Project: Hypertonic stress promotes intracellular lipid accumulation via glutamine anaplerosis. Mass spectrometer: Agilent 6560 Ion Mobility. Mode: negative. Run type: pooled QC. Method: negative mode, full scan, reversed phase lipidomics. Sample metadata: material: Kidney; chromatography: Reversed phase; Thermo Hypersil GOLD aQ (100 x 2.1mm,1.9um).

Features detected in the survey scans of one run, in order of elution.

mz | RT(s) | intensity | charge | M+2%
687.0371 | 574 | 1.0e4 | - | -
683.0362 | 574 | 1.0e4 | - | -
819.0478 | 574 | 1.0e4 | - | -
403.1966 | 574 | 9.9e3 | - | -
749.0426 | 574 | 9.9e3 | - | -
791.0446 | 574 | 9.8e3 | - | -
345.1551 | 574 | 9.6e3 | - | -
801.0464 | 574 | 9.2e3 | - | -
783.0451 | 574 | 9.2e3 | - | -
867.0521 | 574 | 9.2e3 | - | -
815.0481 | 574 | 9.2e3 | - | -
795.0455 | 574 | 9.1e3 | - | -
799.0471 | 574 | 8.9e3 | - | -
893.0543 | 574 | 8.8e3 | - | -
875.0527 | 574 | 8.8e3 | - | -
887.0526 | 574 | 8.8e3 | - | -
861.0517 | 574 | 8.8e3 | - | -
845.0501 | 574 | 8.8e3 | - | -
565.5171 | 574 | 8.7e3 | - | -
841.0490 | 574 | 8.6e3 | - | -
923.0566 | 574 | 8.5e3 | - | -
913.0566 | 574 | 8.5e3 | - | -
983.0615 | 574 | 8.4e3 | - | -
825.0481 | 574 | 8.3e3 | - | -
299.1494 | 574 | 8.2e3 | - | -
231.0870 | 574 | 8.2e3 | - | -
911.0562 | 574 | 8.2e3 | - | -
943.0594 | 574 | 8.0e3 | - | -
453.3944 | 574 | 7.8e3 | - | -
975.0615 | 574 | 7.8e3 | - | -
199.0004 | 574 | 7.8e3 | - | -
675.0355 | 575 | 1.1e4 | - | -
593.0296 | 575 | 1.1e4 | - | -
846.5859 | 575 | 1.0e4 | 1 | -
747.0421 | 575 | 1.0e4 | - | -
817.0483 | 575 | 1.0e4 | - | -
699.0378 | 575 | 1.0e4 | - | -
603.0296 | 575 | 9.9e3 | - | -
739.0411 | 575 | 9.8e3 | - | -
753.0430 | 575 | 9.7e3 | - | -
837.0487 | 575 | 9.4e3 | - | -
773.0434 | 575 | 9.2e3 | - | -
793.0458 | 575 | 8.9e3 | - | -
827.0483 | 575 | 8.9e3 | - | -
293.0020 | 575 | 8.8e3 | - | -
853.0506 | 575 | 8.6e3 | - | -
857.0510 | 575 | 8.6e3 | - | -
925.0575 | 575 | 8.5e3 | - | -
873.0516 | 575 | 8.5e3 | - | -
877.0534 | 575 | 8.5e3 | - | -
895.0540 | 575 | 8.3e3 | - | -
871.0524 | 575 | 8.3e3 | - | -
903.0547 | 575 | 8.2e3 | - | -
973.0613 | 575 | 8.2e3 | - | -
789.5460 | 575 | 8.1e3 | - | -
905.0550 | 575 | 8.1e3 | - | -
919.0558 | 575 | 8.0e3 | - | -
927.0575 | 575 | 8.0e3 | - | -
1001.0637 | 575 | 7.8e3 | - | -
295.0067 | 575 | 7.8e3 | - | -
591.0295 | 576 | 1.2e4 | - | -
619.0301 | 576 | 1.1e4 | - | -
671.0367 | 576 | 1.0e4 | - | -
719.0399 | 576 | 1.0e4 | - | -
713.0382 | 576 | 1.0e4 | - | -
617.0298 | 576 | 1.0e4 | - | -
523.0211 | 576 | 1.0e4 | - | -
727.0386 | 576 | 1.0e4 | - | -
571.0272 | 576 | 9.6e3 | - | -
373.1857 | 576 | 9.5e3 | - | -
813.0484 | 576 | 9.4e3 | - | -
829.0491 | 576 | 8.7e3 | - | -
885.0533 | 576 | 8.7e3 | - | -
901.0543 | 576 | 8.2e3 | - | -
599.0273 | 577 | 1.0e4 | - | -
729.0403 | 577 | 1.0e4 | - | -
667.0351 | 577 | 9.8e3 | - | -
761.0426 | 577 | 9.6e3 | - | -
787.0449 | 577 | 9.5e3 | - | -
921.0564 | 577 | 8.9e3 | - | -
929.0573 | 577 | 8.3e3 | - | -
891.0539 | 577 | 8.0e3 | - | -
961.0601 | 577 | 7.9e3 | - | -
981.0610 | 577 | 7.7e3 | - | -
303.0052 | 578 | 1.0e4 | - | -
771.0442 | 578 | 1.0e4 | - | -
631.0295 | 578 | 1.0e4 | - | -
741.0397 | 578 | 9.9e3 | - | -
521.0218 | 578 | 9.9e3 | - | -
697.0376 | 578 | 9.9e3 | - | -
777.0433 | 578 | 9.1e3 | - | -
423.3838 | 578 | 7.8e3 | - | -
613.0279 | 579 | 1.1e4 | - | -
427.0152 | 579 | 1.0e4 | - | -
245.0023 | 579 | 9.2e3 | - | -
369.0074 | 580 | 1.3e4 | - | -
231.0000 | 580 | 1.1e4 | - | -
375.0079 | 580 | 1.0e4 | - | -
935.0576 | 580 | 8.0e3 | - | -
299.0012 | 581 | 1.1e4 | - | -
